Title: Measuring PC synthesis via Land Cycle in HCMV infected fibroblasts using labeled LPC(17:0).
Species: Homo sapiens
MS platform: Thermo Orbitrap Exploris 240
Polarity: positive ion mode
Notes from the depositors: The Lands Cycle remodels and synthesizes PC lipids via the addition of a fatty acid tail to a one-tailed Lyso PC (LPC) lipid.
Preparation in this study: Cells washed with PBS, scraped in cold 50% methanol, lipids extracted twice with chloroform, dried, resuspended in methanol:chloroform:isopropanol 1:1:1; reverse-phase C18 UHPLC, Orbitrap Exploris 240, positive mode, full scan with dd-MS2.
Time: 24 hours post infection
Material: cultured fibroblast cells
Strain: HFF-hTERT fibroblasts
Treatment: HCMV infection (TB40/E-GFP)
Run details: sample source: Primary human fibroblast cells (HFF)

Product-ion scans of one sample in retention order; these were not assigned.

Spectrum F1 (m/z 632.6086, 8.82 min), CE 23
631.5273 1
632.5308 100
632.5938 9

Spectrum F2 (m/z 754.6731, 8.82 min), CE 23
84.0900 10
102.1276 100
165.0507 8
179.0729 9
184.0731 80
185.0769 15
243.7633 9
464.3276 9
583.4972 9
695.4636 23

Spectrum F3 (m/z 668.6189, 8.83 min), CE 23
155.0384 57
216.9018 54
392.3095 65
422.0927 47
497.1607 66
594.4994 58
644.5923 100

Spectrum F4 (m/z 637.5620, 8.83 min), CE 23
72.0814 1
109.1021 1
271.2457 1
284.2949 2
354.3374 1
548.7314 1
601.6136 1
619.6213 25
633.2491 1
637.5621 100

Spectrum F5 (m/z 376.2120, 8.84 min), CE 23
68.2491 62
72.2042 69
84.1408 66
87.2223 71
89.9827 62
95.5582 73
102.6149 72
251.5393 65
376.2141 100

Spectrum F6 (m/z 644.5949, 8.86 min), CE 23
644.5941 100

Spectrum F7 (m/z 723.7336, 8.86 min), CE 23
84.0734 60
91.8579 59
161.8248 50
184.0738 100
264.2701 73
301.1046 49
315.2345 55
357.7157 55
599.4988 63

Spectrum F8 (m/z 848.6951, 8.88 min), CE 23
184.0732 4
789.5781 1
848.6947 100

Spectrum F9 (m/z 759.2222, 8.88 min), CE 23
184.0733 100
281.0511 19
299.0619 36
300.0626 18
355.0697 13
415.0363 14
416.0370 14
429.0883 16
430.0897 23
504.1077 19

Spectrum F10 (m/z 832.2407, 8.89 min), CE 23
184.0732 27
221.0842 15
239.0947 16
281.0510 12
299.0615 29
355.0698 100
359.0284 9
415.0362 16
429.0884 17
503.1070 9

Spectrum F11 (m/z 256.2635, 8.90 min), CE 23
256.2634 100

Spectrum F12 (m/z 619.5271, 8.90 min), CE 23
349.2710 1
619.5267 100

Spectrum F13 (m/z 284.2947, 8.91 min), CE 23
284.2946 100

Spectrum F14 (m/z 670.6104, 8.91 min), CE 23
670.6103 100

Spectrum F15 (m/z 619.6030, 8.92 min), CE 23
619.5263 100

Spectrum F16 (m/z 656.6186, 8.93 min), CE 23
184.9114 19
219.8771 20
223.8400 21
656.6241 100

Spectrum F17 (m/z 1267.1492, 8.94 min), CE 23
619.5305 2
670.6105 100
671.6138 8

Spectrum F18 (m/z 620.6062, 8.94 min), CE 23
619.5268 1
620.5301 100

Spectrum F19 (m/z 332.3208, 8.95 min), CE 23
57.0699 1
71.0854 1
85.1010 1
93.8698 1
95.0854 2
244.8995 1
252.3096 1
253.2524 1
272.2694 1
332.3206 100

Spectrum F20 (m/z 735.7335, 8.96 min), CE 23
90.9634 7
91.0260 7
127.0382 8
133.8999 7
184.0734 100
185.0772 11
192.1052 9
201.0698 7
288.8774 7
629.3947 8

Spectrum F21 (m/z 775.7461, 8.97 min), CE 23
85.1013 3
102.1277 36
184.0733 100
185.0771 13
274.7691 2
590.5206 2
591.5352 12
634.6210 5
755.5208 6
756.5283 2

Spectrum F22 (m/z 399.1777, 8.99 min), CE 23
56.0549 1
61.0821 1
116.1068 1
127.1113 1
134.0865 1
134.1175 2
156.1458 1
380.3521 1
381.3570 1
399.1777 100

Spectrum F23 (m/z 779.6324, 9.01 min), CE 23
83.9638 1
86.0967 1
102.1279 2
184.0733 100
185.8052 1
277.9255 1
491.9438 1
655.6174 4
735.5398 1
779.6284 28

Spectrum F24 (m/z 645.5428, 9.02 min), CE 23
645.5421 100

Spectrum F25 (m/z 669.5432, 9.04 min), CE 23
453.3947 1
481.4240 1
564.6465 1
633.6332 1
650.6430 1
651.6465 8
669.5424 100

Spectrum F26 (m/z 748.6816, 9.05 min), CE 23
102.1279 9
149.1550 2
168.8007 2
184.0733 100
185.0776 4
259.9576 2
449.7994 2
563.5034 3
665.6014 3

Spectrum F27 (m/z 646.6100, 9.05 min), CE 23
341.3070 1
646.6118 100

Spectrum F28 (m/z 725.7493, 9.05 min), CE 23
86.9736 17
102.1276 100
172.0889 15
184.0735 48
246.9262 17
282.8018 16
327.2282 44
565.6464 16
606.6181 17
666.4806 26

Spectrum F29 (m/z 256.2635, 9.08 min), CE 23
256.2632 100

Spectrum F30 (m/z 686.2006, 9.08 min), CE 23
355.0703 30
356.0715 21
357.0676 30
359.0282 22
361.0262 23
429.0890 45
430.0890 38
431.0865 100
565.5175 21
587.4979 26

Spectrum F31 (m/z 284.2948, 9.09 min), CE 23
284.2946 100

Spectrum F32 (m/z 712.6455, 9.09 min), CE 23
75.0528 23
105.0131 22
109.0900 22
348.1655 21
645.5479 30
712.6380 100

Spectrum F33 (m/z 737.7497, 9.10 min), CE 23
100.8594 44
120.1220 42
184.0737 100
246.3080 41
284.2038 44

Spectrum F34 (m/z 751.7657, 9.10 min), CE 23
81.0871 6
88.1122 11
113.0266 5
154.0275 5
173.0418 5
175.1006 5
184.0733 100
300.7536 5
480.5734 5
526.1302 5

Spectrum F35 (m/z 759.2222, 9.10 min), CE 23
184.0733 100
281.0515 13
299.0615 40
300.0615 17
355.0689 15
415.0365 14
416.0383 15
430.0874 22
503.1079 14
504.1078 23

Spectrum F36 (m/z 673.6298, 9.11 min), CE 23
96.0968 1
315.2685 1
341.3052 3
389.3057 1
460.8783 1
497.4650 1
508.8404 1
536.4595 1
655.5732 1
673.6318 100

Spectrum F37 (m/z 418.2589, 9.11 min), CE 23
51.0777 95
74.0260 85
74.0804 87
77.0269 99
87.0081 83
253.1446 85
343.7044 100

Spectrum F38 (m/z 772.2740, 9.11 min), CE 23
167.0558 5
184.0732 100
221.0843 26
225.0438 13
239.0950 38
281.0516 8
295.1028 36
299.0624 14
313.1139 6
369.1215 29

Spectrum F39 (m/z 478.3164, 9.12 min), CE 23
59.6516 74
69.7941 80
78.2993 86
96.3259 73
107.9906 80
193.6867 100
207.2839 79
209.9308 83
278.6483 84
419.5754 79

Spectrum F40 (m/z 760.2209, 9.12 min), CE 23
184.0732 100
239.0953 2
281.0522 3
299.0619 7
300.0633 3
301.0591 4
355.0700 2
417.0348 3
431.0888 4
505.1046 5

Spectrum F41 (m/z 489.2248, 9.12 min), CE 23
202.0887 3
204.1849 2
205.9926 2
254.9429 2
377.1880 3
388.7804 2
418.9954 3
433.2497 3
489.2251 100

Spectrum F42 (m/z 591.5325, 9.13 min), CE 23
591.4614 12
591.5312 100

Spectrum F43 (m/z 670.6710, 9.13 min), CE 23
85.1010 5
102.1276 27
248.7843 5
369.3000 40
397.3304 18
425.3619 19
453.3931 22
481.4244 63
509.4559 100
537.4860 5

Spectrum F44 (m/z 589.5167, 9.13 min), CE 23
65.0465 1
81.8809 2
252.2684 5
253.2719 3
333.1440 2
472.4223 2
506.8192 2
589.5153 100

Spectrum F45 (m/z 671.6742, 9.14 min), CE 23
102.1276 33
301.2107 56
370.3025 30
398.3347 20
454.3950 29
482.4271 47
509.4565 31
510.4600 100
551.5043 27
573.4854 40

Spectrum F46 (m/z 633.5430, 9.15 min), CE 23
615.6254 1
633.5424 100

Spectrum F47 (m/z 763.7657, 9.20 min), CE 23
102.1276 60
184.0733 100
185.8310 6
375.2623 6
578.5242 25
607.3923 8
633.5428 14
663.4501 11
711.9323 6
717.4942 12

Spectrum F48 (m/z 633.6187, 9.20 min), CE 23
633.5421 100

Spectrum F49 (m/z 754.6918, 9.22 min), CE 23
102.0111 12
102.1276 100
133.0426 13
167.9983 14
184.0734 50
299.3527 13
317.0291 14
385.9665 14
695.4614 29

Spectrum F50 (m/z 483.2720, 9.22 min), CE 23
72.0495 67
72.9691 72
85.0154 71
89.0599 96
113.0318 64
133.0861 91
235.1135 86
264.0553 71
300.1245 70
467.3613 100

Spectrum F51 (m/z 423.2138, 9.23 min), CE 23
57.0132 2
275.3443 2
296.1987 2
379.7284 2
423.2139 100

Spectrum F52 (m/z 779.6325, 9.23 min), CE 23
102.1278 3
130.1744 2
167.1272 2
184.0733 100
330.6993 2
425.1450 2
472.1414 2
543.5903 2
557.9740 2
779.6302 26

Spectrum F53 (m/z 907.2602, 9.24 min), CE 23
184.0734 26
221.0846 34
299.0619 38
355.0700 100
356.0716 45
357.0678 59
359.0281 37
429.0886 95
430.0894 67
431.0865 82

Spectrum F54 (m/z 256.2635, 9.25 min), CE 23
256.2633 100

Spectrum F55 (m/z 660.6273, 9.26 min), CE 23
380.3521 1
660.6255 100

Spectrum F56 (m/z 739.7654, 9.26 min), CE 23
90.9933 39
102.1275 33
184.0735 100
435.8781 32
481.8287 39
487.7128 32
620.6378 40
638.6461 47
639.6866 45
666.6942 33

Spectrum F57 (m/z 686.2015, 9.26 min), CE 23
355.0695 39
357.0682 29
359.0280 20
361.0257 23
429.0880 54
430.0891 38
431.0863 100
565.5178 27
587.5008 37
588.5037 21

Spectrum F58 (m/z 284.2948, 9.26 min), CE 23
284.2946 100

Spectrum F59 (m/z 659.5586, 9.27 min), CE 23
81.9806 1
125.1559 1
220.0177 1
313.7294 1
645.2974 1
659.5575 100

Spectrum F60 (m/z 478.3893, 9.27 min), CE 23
97.1271 100
111.9822 84
164.1357 81
294.2263 86
383.7549 84
426.8510 95
